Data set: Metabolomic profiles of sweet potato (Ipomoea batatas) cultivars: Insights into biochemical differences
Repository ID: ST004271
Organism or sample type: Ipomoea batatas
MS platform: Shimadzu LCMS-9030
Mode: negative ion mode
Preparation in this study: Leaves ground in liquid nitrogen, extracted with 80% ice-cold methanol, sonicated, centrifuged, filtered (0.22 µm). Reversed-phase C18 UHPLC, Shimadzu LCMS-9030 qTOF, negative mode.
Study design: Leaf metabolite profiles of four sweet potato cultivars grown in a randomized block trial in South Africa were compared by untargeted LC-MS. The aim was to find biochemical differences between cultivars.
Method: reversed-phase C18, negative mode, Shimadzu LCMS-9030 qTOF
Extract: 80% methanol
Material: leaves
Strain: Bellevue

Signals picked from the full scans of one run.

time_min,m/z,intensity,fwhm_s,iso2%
4.99,585.166,1.4e3,5,-
4.99,554.231,1.7e3,6,-
4.99,505.267,1.5e3,5,-
4.99,581.239,1.1e3,5,-
4.99,441.250,2.6e3,6,-
4.99,453.226,1.3e3,6,-
5.00,972.492,2.8e3,5,-
5.01,427.234,9.5e2,7,-
5.01,584.221,1.2e3,7,-
5.01,488.372,1.1e3,1,-
5.02,487.494,1.0e3,1,-
5.02,488.391,1.2e3,1,-
5.02,543.199,1.3e3,7,-
5.03,565.272,1.5e3,7,-
5.03,479.204,9.4e2,6,-
5.03,727.241,1.0e3,5,-
5.04,515.250,1.1e3,2,-
5.05,436.220,1.3e3,4,-
5.06,341.234,1.3e3,12,-
5.06,437.214,1.8e3,6,-
5.07,571.314,1.5e3,10,-
5.10,727.332,9.5e2,12,-
5.11,573.329,2.9e3,6,-
5.12,574.333,9.6e2,5,-
5.13,738.364,1.1e3,2,-
5.13,604.286,1.8e3,5,-
5.14,737.362,1.7e3,12,-
5.14,669.255,1.2e3,6,-
5.14,595.334,1.2e3,6,-
5.16,449.175,1.1e3,6,-
5.17,459.203,1.0e3,6,-
5.19,251.166,2.2e3,6,-
5.21,477.225,1.1e3,5,-
5.22,522.281,2.2e3,10,-
5.22,403.177,1.7e3,6,-
5.23,593.132,2.4e3,5,-
5.25,523.292,3.2e3,11,-
5.26,661.283,1.1e3,6,-
5.26,524.296,9.5e2,6,-
5.27,563.269,1.0e3,3,-
5.27,549.105,2.3e3,6,-
5.27,697.367,9.9e2,5,-
5.28,561.273,3.0e3,6,-
5.28,653.443,1.0e3,6,-
5.28,741.393,9.7e2,6,-
5.29,733.346,1.4e3,6,-
5.29,562.275,1.2e3,5,-
5.32,561.209,1.0e3,8,-
5.32,574.334,9.4e2,7,-
5.34,573.329,2.4e3,6,-
5.37,593.265,2.2e3,10,-
5.37,431.185,1.2e3,5,-
5.37,253.103,1.0e3,8,-
5.38,471.260,1.4e3,8,-
5.38,565.279,1.2e3,12,-
5.38,575.308,2.5e3,11,-
5.40,286.239,4.1e3,6,-
5.43,377.195,1.1e3,5,-
5.45,469.222,1.3e3,4,-
5.49,471.237,1.1e3,4,-
5.50,360.276,1.1e3,6,-
5.51,479.243,9.4e2,5,-
5.51,325.202,1.6e3,6,-
5.52,561.292,1.2e3,6,-
5.52,841.410,9.4e2,8,-
5.53,505.281,1.8e3,6,-
5.53,387.287,1.1e3,6,-
5.54,471.261,2.0e3,5,-
5.55,507.297,1.0e3,3,-
5.56,469.245,1.1e3,7,-
5.59,447.135,2.3e3,7,-
5.66,233.155,1.4e3,4,-
5.67,311.223,1.3e3,7,-
5.68,717.293,1.4e3,19,-
5.68,360.276,9.8e2,4,-
5.68,463.202,2.9e3,7,-
5.69,651.247,1.6e3,7,-
5.70,291.197,1.4e3,6,-
5.74,693.335,1.4e3,6,-
5.74,659.201,1.0e3,5,-
5.76,126.905,1.4e3,36,-
5.77,221.155,1.2e3,5,-
5.77,431.245,3.9e3,5,-
5.80,433.260,2.3e3,6,-
5.81,577.361,1.5e3,4,-
5.84,429.250,2.1e3,10,-
5.84,711.234,1.0e3,6,-
5.85,461.232,2.0e3,12,-
5.89,315.254,1.3e3,6,-
5.90,708.354,1.2e3,4,-
5.90,707.351,2.7e3,6,-
5.94,695.351,1.5e3,5,-
5.96,269.131,1.2e3,9,-
5.97,674.220,1.9e3,6,-
5.99,673.217,2.9e3,6,-
6.01,741.148,1.4e3,5,-
6.01,361.200,2.5e3,5,-
6.01,531.283,1.4e3,6,-
6.03,707.351,2.6e3,6,-
6.04,720.355,2.7e3,7,-
6.05,462.258,3.0e3,5,-
6.05,709.323,1.1e3,6,-
6.05,673.346,1.1e3,7,-
6.05,883.420,1.2e3,5,-
6.05,593.207,1.0e3,7,-
6.05,529.249,1.5e3,6,-
6.06,291.197,1.6e3,6,-
6.06,494.285,3.1e3,6,-
6.07,695.351,1.8e3,5,-
6.08,703.228,1.1e3,6,-
6.08,464.274,2.9e3,5,-
6.08,250.145,2.1e3,5,-
6.09,531.259,1.1e3,5,-
6.09,627.212,1.7e3,6,-
6.09,315.254,1.4e3,5,-
6.09,805.169,1.3e3,7,-
6.10,722.226,1.4e3,6,-
6.11,721.224,3.7e3,6,-
6.12,100.933,1.9e3,26,-
6.12,791.155,1.0e3,4,-
6.13,263.165,1.0e3,4,-
6.17,545.297,1.9e3,3,-
6.17,461.232,1.5e3,4,-
6.18,547.270,1.8e3,2,-
6.18,721.946,2.6e3,1,-
6.18,819.186,1.2e3,6,-
6.19,857.342,2.2e3,17,-
6.19,733.239,1.9e3,5,38
6.19,675.223,1.5e3,4,-
6.19,841.326,1.2e3,20,-
6.20,711.496,4.0e3,3,-
6.20,723.507,3.8e3,2,-
6.20,721.834,2.3e3,2,-
6.20,781.324,1.5e3,17,-
6.20,793.438,1.4e3,1,-
6.20,712.476,1.4e3,6,-
6.20,724.651,1.1e3,1,-
6.20,724.947,1.2e3,14,-
6.20,722.685,3.8e3,5,-
6.20,723.323,3.5e3,7,-
6.20,721.716,2.9e3,4,-
6.20,722.876,2.6e3,6,-
6.20,722.935,2.1e3,6,-
6.20,676.256,1.1e3,2,-
6.21,722.093,4.0e3,6,-
6.21,463.248,1.5e3,7,-
6.21,675.641,1.2e3,1,-
6.21,789.493,1.1e3,2,-
6.21,416.150,9.7e2,14,-
6.21,723.003,3.3e3,6,-
6.21,722.842,2.7e3,14,-
6.21,723.871,2.3e3,4,-
6.21,807.453,2.0e3,14,-
6.21,461.152,1.4e3,6,-
6.22,722.066,4.1e3,6,-
6.22,722.182,4.1e3,6,-
6.22,724.521,1.5e3,2,-
6.22,676.477,1.2e3,2,-
6.22,721.133,9.5e2,2,-
6.22,723.833,1.8e3,14,-
6.22,808.513,1.4e3,5,-
6.22,721.645,3.8e3,6,-
6.22,723.135,3.5e3,2,-
6.22,722.500,3.2e3,12,-
6.22,806.323,2.3e3,16,-
6.22,676.549,2.2e3,2,-
6.22,724.265,1.7e3,6,-
6.22,808.486,1.6e3,2,-
6.22,676.610,1.2e3,2,-
6.23,722.213,3.8e3,7,-
6.23,443.142,3.6e3,14,-
6.23,722.748,3.2e3,5,-
6.23,721.800,3.1e3,7,-
6.23,723.656,2.8e3,13,-
6.23,724.490,2.0e3,5,-
6.23,397.040,1.8e3,2,-
6.23,721.898,3.8e3,6,-
6.23,721.675,2.7e3,3,-
6.23,724.003,1.4e3,4,-
6.23,717.906,1.3e3,2,-
6.23,724.906,1.3e3,6,-
6.23,724.700,1.0e3,3,-
6.23,724.328,2.0e3,8,-
6.23,724.547,1.5e3,5,-
6.23,722.463,1.4e3,4,-
6.23,724.237,1.4e3,6,-
6.23,715.296,1.1e3,1,-
6.23,676.211,9.4e2,3,-
6.24,722.654,3.9e3,7,-
6.24,723.766,1.6e3,5,-
6.24,716.291,1.2e3,2,-
6.24,716.345,1.4e3,7,-
6.24,789.498,1.3e3,2,-
6.24,715.443,1.1e3,4,-
6.24,766.396,1.0e3,13,-
6.25,723.541,4.1e3,5,-
6.25,739.360,3.0e3,7,-
6.25,780.329,1.5e3,17,-
6.25,712.513,1.4e3,10,-
6.25,723.481,2.9e3,7,-
